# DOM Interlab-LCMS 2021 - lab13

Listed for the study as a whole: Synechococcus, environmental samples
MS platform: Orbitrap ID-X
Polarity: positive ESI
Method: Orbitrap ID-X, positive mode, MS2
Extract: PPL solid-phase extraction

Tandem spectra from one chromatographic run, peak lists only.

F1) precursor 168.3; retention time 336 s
168.3|100 127.2|3 126.2|45 109.1|16 102.2|5 86.1|40 85.1|7 85.0|2 84.1|3 83.1|9 81.2|3 69.1|5 58.1|19 56.1|4

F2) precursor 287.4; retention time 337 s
287.5|3 287.4|88 256.4|5 255.4|100 240.3|25 225.3|4 173.5|3

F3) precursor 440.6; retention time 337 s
440.7|78 440.6|72 440.6|78 423.6|73 423.6|88 422.6|53 408.5|43 405.6|100 405.5|99 391.5|38 387.5|57 377.5|47 373.5|43 362.5|39

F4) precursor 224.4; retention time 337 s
224.4|47 168.3|100 126.2|20 86.1|14 58.1|4 57.1|3

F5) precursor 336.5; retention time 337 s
336.6|5 336.6|100 336.5|6 336.5|4 336.4|1 319.4|2 318.5|7 305.5|3 305.4|4 277.4|2 238.4|2 237.4|2 205.3|2 173.5|2

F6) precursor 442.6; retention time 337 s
442.6|46 425.6|76 408.5|23 407.6|40 407.5|100 393.5|30 389.5|29 389.5|40 379.5|33 375.5|42 361.5|37 347.5|43 329.4|28 301.4|29

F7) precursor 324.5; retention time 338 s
324.6|2 324.5|16 324.5|100 306.5|1 306.4|1 292.4|10 292.4|2 274.4|1 264.4|1 250.4|4 173.5|1

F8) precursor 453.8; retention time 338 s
439.6|6 438.8|9 437.8|100 421.6|12 358.6|11 324.6|29 323.6|20 322.6|7 227.4|6 211.4|7 210.4|14 209.4|12 115.2|7 114.2|15

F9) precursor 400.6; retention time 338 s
400.6|34 400.6|50 400.6|40 383.5|60 365.5|46 365.5|100 351.5|31 347.5|38 347.5|43 337.5|41 333.4|39 319.4|40 305.4|43 287.4|28

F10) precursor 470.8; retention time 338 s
454.8|28 453.8|100 436.8|10 435.8|37 323.6|3 322.6|16 228.4|4 209.4|8 114.2|4

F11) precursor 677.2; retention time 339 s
454.8|28 453.8|94 436.8|9 435.8|27 322.6|7 225.4|9 224.4|100 209.4|3 168.3|28

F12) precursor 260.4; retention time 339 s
260.5|19 260.4|27 260.4|30 260.4|6 243.4|4 229.4|19 201.3|9 146.2|5 99.1|100
